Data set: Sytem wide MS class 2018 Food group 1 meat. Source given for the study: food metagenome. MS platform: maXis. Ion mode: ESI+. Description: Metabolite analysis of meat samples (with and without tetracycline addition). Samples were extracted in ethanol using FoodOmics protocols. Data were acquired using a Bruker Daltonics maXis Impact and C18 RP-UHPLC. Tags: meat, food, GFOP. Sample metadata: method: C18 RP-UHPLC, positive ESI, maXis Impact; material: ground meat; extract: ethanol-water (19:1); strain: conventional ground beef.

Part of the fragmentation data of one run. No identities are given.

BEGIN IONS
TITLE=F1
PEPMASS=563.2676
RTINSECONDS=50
86.0958 172
184.0712 153
185.0542 135
187.1072 319
202.0820 359
215.1022 200
230.0760 999
231.0818 105
343.1609 302
560.3234 306
END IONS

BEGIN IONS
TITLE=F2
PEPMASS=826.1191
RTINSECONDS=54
188.0703 266
205.0965 123
622.0289 999
623.0332 146
END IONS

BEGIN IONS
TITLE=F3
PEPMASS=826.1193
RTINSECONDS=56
188.0705 300
205.0965 140
622.0289 999
623.0336 173
END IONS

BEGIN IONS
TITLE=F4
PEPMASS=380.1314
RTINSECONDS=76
194.0676 184
217.0806 65
218.0829 60
222.0586 56
244.1660 54
245.0787 114
275.0872 99
302.0995 999
303.0988 173
348.1040 194
END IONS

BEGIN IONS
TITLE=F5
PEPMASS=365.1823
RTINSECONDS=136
70.0663 82
91.0542 169
119.0487 171
124.0867 999
136.0756 814
183.1490 117
227.1127 481
235.1195 135
281.1234 149
356.1561 170
END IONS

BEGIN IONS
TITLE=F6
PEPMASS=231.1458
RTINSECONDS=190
91.0526 110
93.0689 155
103.0530 261
105.0440 44
111.0901 506
121.0631 999
122.0689 69
231.1460 204
END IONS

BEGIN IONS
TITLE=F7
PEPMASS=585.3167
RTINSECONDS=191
86.0958 219
147.0741 392
185.0895 401
196.0582 141
213.0840 805
260.1568 435
326.1664 999
327.1698 198
439.2478 233
585.3183 126
END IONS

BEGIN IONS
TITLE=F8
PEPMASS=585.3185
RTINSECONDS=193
86.0960 369
130.0485 121
147.0746 476
185.0898 579
196.0581 219
213.0844 999
260.1571 433
326.1673 947
327.1704 172
439.2504 189
END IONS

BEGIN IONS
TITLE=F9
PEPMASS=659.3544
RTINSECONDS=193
141.0995 663
169.0954 999
240.1317 254
266.1480 210
337.1821 686
364.2001 191
408.2188 213
448.2419 282
505.2712 263
576.3083 287
END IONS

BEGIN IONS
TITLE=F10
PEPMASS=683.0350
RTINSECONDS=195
141.1011 627
169.0953 999
240.1325 398
266.1471 397
337.1856 695
338.1866 201
364.2000 209
448.2435 231
505.2740 335
673.3604 245
END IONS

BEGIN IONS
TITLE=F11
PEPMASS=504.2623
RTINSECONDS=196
132.1005 108
142.0842 86
143.1169 69
159.0747 131
187.1058 999
188.1095 86
201.1219 93
215.1005 425
219.1325 210
286.1371 138
END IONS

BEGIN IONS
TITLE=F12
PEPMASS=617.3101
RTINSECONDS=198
86.0963 190
147.0743 299
217.0808 172
245.0751 999
260.1585 345
358.1582 403
475.9907 188
477.9848 351
540.0008 657
558.0130 240
END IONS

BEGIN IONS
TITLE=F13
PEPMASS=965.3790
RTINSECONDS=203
212.1011 168
296.1228 89
345.1010 132
376.1444 108
393.1735 999
394.1734 251
430.1890 108
508.2028 142
573.2171 156
965.3776 431
END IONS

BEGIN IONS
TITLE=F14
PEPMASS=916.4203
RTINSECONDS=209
342.1277 617
441.1957 383
585.2122 190
627.2610 178
673.3363 206
684.2792 999
685.2831 373
797.3642 559
798.3669 254
916.4213 704
END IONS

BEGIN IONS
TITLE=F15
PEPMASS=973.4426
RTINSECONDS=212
342.1280 557
441.1968 345
554.2802 183
585.2140 214
684.2805 999
685.2827 391
797.3643 836
798.3652 356
898.4127 271
973.4417 980
END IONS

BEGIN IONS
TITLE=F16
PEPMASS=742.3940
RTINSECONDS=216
129.1015 62
147.1106 79
197.1277 72
225.1199 74
259.0918 128
260.1960 133
354.1635 192
389.2377 63
483.2058 106
742.3944 999
END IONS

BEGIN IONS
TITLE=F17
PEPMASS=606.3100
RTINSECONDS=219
70.0662 91
183.1483 999
184.1513 118
187.1066 204
211.1426 493
215.1011 100
295.1653 134
312.1549 170
392.2155 565
393.2184 154
END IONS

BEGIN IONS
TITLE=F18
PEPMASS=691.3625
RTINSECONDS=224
143.1168 298
169.0974 246
252.1322 716
298.1366 476
351.2011 999
352.2017 221
379.1976 538
397.2071 410
510.2839 230
691.3646 388
END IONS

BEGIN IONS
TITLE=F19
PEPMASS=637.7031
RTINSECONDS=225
169.1330 189
197.1281 261
245.1122 999
246.1138 133
280.1641 123
296.1927 102
298.1761 138
377.2146 79
397.2426 114
524.3093 108
END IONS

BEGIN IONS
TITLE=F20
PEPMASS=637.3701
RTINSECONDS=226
129.1025 151
169.1328 184
197.1274 334
211.1437 102
213.1187 173
245.1122 999
298.1757 168
377.2169 137
397.2429 139
524.3083 109
END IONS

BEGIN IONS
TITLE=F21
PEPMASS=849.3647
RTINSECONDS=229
216.0969 284
244.0916 999
245.0792 132
343.1599 591
344.1491 219
472.2037 208
587.2299 346
588.2308 126
700.3159 227
849.3621 198
END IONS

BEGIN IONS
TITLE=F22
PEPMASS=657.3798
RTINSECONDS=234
171.1102 139
199.1066 329
227.1008 316
326.1699 213
328.1491 999
329.1518 195
399.2233 281
427.2181 743
526.2859 307
657.3798 442
END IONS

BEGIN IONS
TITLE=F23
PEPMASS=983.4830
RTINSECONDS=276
110.0713 82
416.2274 107
531.2518 48
677.3282 84
678.3235 33
705.3208 144
706.3233 75
852.3844 57
853.3929 52
983.4833 999
END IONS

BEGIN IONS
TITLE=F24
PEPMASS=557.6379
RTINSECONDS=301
86.0974 183
110.0701 203
120.0790 182
136.0750 999
249.1247 284
249.1601 332
274.1023 274
277.1521 162
350.2198 154
505.2948 153
END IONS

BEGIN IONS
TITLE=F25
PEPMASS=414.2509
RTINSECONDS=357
169.0725 85
196.0827 184
203.1414 61
219.1744 999
220.1777 136
372.1528 92
390.1645 44
END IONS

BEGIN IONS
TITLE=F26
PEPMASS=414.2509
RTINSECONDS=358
70.0653 48
115.0852 47
169.0743 115
196.0822 115
203.1420 71
219.1744 999
220.1777 100
372.1581 57
380.3175 52
390.1626 49
END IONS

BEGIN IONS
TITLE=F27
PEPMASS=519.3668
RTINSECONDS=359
182.1910 170
291.1837 77
322.2719 65
324.2893 999
325.2986 210
430.3083 98
445.3139 179
446.3286 65
476.3559 85
519.3684 66
END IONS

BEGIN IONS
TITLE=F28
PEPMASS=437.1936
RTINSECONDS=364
110.0711 524
111.0740 82
114.0547 82
156.0764 999
157.0802 90
164.0797 88
210.0880 122
211.2047 200
227.1137 140
282.2379 106
END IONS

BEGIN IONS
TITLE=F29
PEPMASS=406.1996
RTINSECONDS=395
404.3195 36
406.1985 999
END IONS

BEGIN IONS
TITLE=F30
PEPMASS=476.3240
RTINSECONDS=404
121.0638 115
147.1159 78
169.0721 437
195.0744 539
196.0818 999
197.0866 125
221.1292 66
337.2769 109
345.2362 107
474.2809 141
END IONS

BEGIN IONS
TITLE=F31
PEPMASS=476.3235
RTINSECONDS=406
147.1167 43
169.0714 460
170.0743 59
195.0744 289
196.0825 999
197.0844 79
337.2743 105
END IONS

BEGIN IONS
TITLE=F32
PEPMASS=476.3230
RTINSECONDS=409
169.0707 388
170.0769 45
175.1478 49
195.0743 335
196.0827 999
197.0841 97
245.2256 82
308.2932 116
END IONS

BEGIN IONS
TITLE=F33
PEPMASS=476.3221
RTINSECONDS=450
169.0723 116
195.0751 999
196.0819 301
346.2871 66
364.2961 79
476.3207 71
END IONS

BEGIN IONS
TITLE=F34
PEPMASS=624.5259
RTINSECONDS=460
323.2556 999
324.2590 192
325.2350 82
540.0050 78
622.0291 675
END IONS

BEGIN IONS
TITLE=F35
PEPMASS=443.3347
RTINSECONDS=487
146.0601 33
159.0924 22
188.0707 126
377.2675 21
443.3346 999
END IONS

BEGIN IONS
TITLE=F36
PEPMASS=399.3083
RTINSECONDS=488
398.2655 101
399.3075 999
END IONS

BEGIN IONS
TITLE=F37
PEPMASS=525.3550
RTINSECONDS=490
273.1807 999
274.1815 122
525.3500 319
END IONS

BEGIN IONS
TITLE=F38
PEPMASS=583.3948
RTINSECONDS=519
583.3925 999
583.8942 564
END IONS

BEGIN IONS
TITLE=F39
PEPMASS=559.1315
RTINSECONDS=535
357.0714 32
559.1328 999
END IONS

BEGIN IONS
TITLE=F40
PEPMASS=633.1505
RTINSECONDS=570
294.8649 35
633.1526 999
END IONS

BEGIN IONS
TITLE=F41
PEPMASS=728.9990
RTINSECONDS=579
184.8886 81
728.9982 999
END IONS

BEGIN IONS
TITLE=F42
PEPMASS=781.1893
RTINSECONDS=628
226.9537 27
781.1880 999
END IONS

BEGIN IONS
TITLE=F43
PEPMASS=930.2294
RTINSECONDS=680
90.9780 48
158.9689 38
216.9239 61
226.9515 198
352.9020 43
355.0672 46
930.2267 999
END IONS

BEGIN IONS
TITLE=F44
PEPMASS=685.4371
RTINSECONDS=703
685.4376 999
END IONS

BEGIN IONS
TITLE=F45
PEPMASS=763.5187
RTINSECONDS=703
101.0713 999
102.0746 102
158.9656 100
216.9219 53
226.9509 213
END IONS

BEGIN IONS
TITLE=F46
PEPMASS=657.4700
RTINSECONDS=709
90.9767 81
158.9654 50
216.9222 65
226.9506 143
589.4810 999
590.4827 346
591.4875 92
END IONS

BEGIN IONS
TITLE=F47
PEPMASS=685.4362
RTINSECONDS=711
90.9773 82
216.9212 53
226.9497 145
615.4962 999
616.5004 379
617.5042 84
685.4384 911
END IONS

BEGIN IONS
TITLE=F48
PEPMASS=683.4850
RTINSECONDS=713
90.9778 63
158.9641 56
216.9220 50
226.9524 141
615.4956 999
615.5825 56
616.5000 474
617.4983 54
END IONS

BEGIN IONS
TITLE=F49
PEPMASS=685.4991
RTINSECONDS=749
90.9771 41
617.5104 999
618.5161 501
619.5141 130
END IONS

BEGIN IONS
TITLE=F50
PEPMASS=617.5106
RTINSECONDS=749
158.9640 99
540.0081 384
615.5814 698
617.5132 999
END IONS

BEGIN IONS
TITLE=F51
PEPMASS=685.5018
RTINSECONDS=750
617.5114 999
618.5154 450
619.5194 63
END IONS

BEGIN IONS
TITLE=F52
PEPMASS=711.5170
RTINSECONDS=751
90.9764 40
643.5280 999
644.5345 453
645.5363 124
END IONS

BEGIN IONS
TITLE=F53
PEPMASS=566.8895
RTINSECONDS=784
158.9632 121
226.9499 160
281.2940 96
282.2787 891
283.2813 181
299.3045 146
309.3268 144
310.3110 999
311.3112 246
327.3353 134
END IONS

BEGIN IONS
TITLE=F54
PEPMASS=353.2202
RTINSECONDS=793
124.0850 147
148.0863 459
149.0902 68
230.1394 999
231.1422 50
254.1407 96
END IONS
